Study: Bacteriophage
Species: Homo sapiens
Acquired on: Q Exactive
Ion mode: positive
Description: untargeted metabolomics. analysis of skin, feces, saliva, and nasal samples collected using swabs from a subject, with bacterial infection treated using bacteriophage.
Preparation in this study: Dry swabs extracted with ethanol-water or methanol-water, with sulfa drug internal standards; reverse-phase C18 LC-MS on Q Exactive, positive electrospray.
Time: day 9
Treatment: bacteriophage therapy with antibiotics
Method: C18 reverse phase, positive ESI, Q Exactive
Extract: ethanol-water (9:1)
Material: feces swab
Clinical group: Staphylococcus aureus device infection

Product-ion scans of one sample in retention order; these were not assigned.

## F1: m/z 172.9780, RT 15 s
[172.9784:14] / [162.9939:100] / [161.0294:17] / [159.0067:4] / [155.1179:4] / [155.0191:27] / [153.0095:11] / [149.0296:7] / [144.9831:4] / [143.0191:12] / [137.0291:4] / [137.0191:17] / [134.9993:14] / [131.0191:50] / [123.0137:4] / [122.0138:5] / [119.0189:29] / [114.0912:3] / [113.0083:4] / [110.0139:8] / [105.0034:5] / [101.0084:9]

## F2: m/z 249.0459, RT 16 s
[249.0456:51] / [231.0353:5] / [221.0507:8] / [207.0350:7] / [201.0244:4] / [191.0398:3] / [189.0244:74] / [185.0295:7] / [183.0138:4] / [177.0244:17] / [173.0295:30] / [171.0138:12] / [161.0295:29] / [159.0139:26] / [155.0189:33] / [153.0031:4] / [147.0138:100] / [143.0190:51] / [131.0189:7] / [129.0032:65] / [119.0189:11] / [101.0084:7]

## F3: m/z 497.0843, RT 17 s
[409.0684:16] / [405.0740:45] / [391.0602:34] / [373.0466:36] / [357.0505:25] / [345.0517:73] / [335.0319:34] / [331.0357:58] / [327.0429:32] / [315.0421:18] / [303.0414:19] / [297.0313:37] / [289.0261:45] / [285.0306:68] / [271.0140:38] / [267.0202:68] / [259.0159:25] / [255.0202:100] / [243.0204:25] / [241.0048:82] / [237.0106:19] / [229.0043:87]

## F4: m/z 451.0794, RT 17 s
[363.0649:4] / [357.0508:8] / [345.0520:25] / [339.0407:4] / [327.0419:17] / [315.0407:10] / [309.0305:4] / [303.0418:17] / [297.0308:21] / [289.0247:5] / [285.0308:49] / [279.0193:6] / [273.0314:10] / [271.0147:6] / [267.0201:45] / [259.0150:6] / [255.0202:100] / [243.0205:39] / [241.0048:13] / [237.0091:17] / [229.0046:12] / [225.0092:7]

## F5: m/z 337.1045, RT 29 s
[337.1059:100] / [319.1300:6] / [256.1031:11] / [230.1248:5] / [177.1908:3] / [167.0130:3] / [99.0439:3] / [84.0812:3]

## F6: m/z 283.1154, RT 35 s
[283.1154:100] / [265.1550:3] / [265.1057:5] / [225.0736:2] / [201.0417:2] / [195.1131:3] / [187.0279:2] / [179.0351:2] / [140.0705:2] / [127.8846:2] / [125.0593:2] / [123.0796:3] / [121.0286:4] / [117.0536:2] / [89.0598:3] / [87.9333:2] / [87.0441:2] / [81.0339:2] / [74.0151:2] / [73.0514:2] / [70.0655:2] / [65.0803:2]

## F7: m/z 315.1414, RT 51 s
[315.1412:100] / [297.1308:10] / [223.0751:6] / [118.8948:5] / [63.0558:4]

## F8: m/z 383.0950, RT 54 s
[383.0925:100] / [294.0412:6] / [221.0425:12] / [210.7554:5] / [185.0421:22]

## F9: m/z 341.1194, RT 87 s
[341.1186:100] / [323.1471:7] / [301.1267:5] / [74.0180:4]

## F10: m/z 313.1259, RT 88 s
[313.1252:100] / [295.1567:8] / [277.0494:8] / [151.0389:28]

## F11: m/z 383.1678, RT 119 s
[383.1653:100] / [345.6714:6] / [101.1318:5] / [97.0287:5] / [91.9585:5]

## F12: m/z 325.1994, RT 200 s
[325.1993:100] / [307.2369:10] / [307.1905:11] / [289.1786:14] / [251.1616:11] / [209.1153:12] / [137.0963:7] / [135.0804:8] / [133.1012:7] / [125.0964:10] / [123.0804:10] / [119.0855:7] / [109.0648:13] / [107.0856:9] / [107.0491:8] / [99.0441:7] / [97.0650:7] / [95.0856:11] / [93.0701:7] / [81.0702:11] / [71.0495:13] / [67.0547:7]

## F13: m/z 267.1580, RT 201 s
[267.1575:100] / [249.1484:25] / [231.1390:14] / [209.1168:19] / [193.1013:12] / [181.1227:19] / [163.1121:11] / [151.0741:13] / [137.0963:10] / [123.0802:14] / [123.0421:10] / [121.1011:11] / [111.0807:13] / [109.0650:11] / [107.0857:11] / [105.0700:14] / [99.0440:17] / [95.0856:18] / [95.0492:10] / [93.0700:10] / [91.0543:23] / [81.0701:11]

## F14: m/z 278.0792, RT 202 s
[278.0811:100] / [260.2028:3] / [260.1710:3] / [260.1297:7] / [255.0889:3] / [232.1718:3] / [228.1012:3] / [192.1098:2] / [150.0990:2] / [136.1202:2] / [123.0807:2] / [109.0645:2] / [107.0855:4] / [95.0853:2] / [81.0703:3] / [75.9828:2] / [67.0544:3]

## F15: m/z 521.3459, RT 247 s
[163.1114:45] / [149.0967:38] / [145.1007:63] / [135.0802:45] / [133.1011:51] / [127.1118:61] / [125.0960:100] / [123.0418:57] / [121.1008:52] / [119.0857:41] / [109.1011:60] / [109.0650:50] / [107.0856:82] / [105.0699:40] / [99.0439:45] / [95.0853:54] / [95.0493:38] / [93.0700:54] / [83.0494:46] / [81.0700:56] / [71.0495:40] / [59.0496:73]

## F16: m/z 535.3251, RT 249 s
[535.3206:100] / [477.2833:17] / [419.2433:17] / [393.2256:12] / [379.2103:18] / [335.1826:24] / [333.2052:16] / [319.1513:19] / [309.1672:15] / [293.1727:12] / [191.1057:12] / [149.0959:10] / [125.0961:22] / [123.0414:13] / [109.0647:10] / [107.0852:14] / [99.0443:10] / [95.0854:11] / [93.0698:11] / [81.0702:11] / [71.0494:11] / [59.0497:13]

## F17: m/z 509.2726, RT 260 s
[509.2657:100] / [283.0867:12] / [275.1987:12] / [263.0807:14] / [227.1278:13] / [163.1117:26] / [149.0962:13] / [145.1013:12] / [135.1167:19] / [127.1115:18] / [125.0960:23] / [123.0803:13] / [121.1014:16] / [119.0852:12] / [109.1014:18] / [109.0648:11] / [107.0856:28] / [99.0440:17] / [97.0650:12] / [95.0854:22] / [81.0699:18] / [67.0545:13]

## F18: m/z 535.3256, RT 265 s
[535.3302:100] / [393.2232:24] / [335.1827:16] / [251.1254:12] / [227.1281:17] / [193.1210:15] / [135.0805:11] / [133.1011:14] / [125.0963:33] / [123.0805:16] / [123.0417:12] / [121.1015:14] / [109.1011:15] / [107.0855:26] / [99.0443:14] / [97.1013:19] / [95.0856:18] / [95.0493:19] / [93.0699:12] / [83.0858:12] / [83.0494:11] / [59.0495:13]

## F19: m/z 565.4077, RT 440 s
[565.4069:100] / [498.1069:8] / [282.2802:8] / [248.2594:6] / [134.8542:7] / [129.0761:7] / [106.0947:6] / [99.8947:6] / [89.0596:11] / [71.0858:10] / [57.0705:6]

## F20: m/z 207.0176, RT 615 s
[207.0172:1] / [184.0016:17] / [165.9910:9] / [165.1134:1] / [156.9907:7] / [142.9750:2] / [138.9800:2] / [133.9746:42] / [116.9719:6] / [115.9641:100] / [102.9565:1]
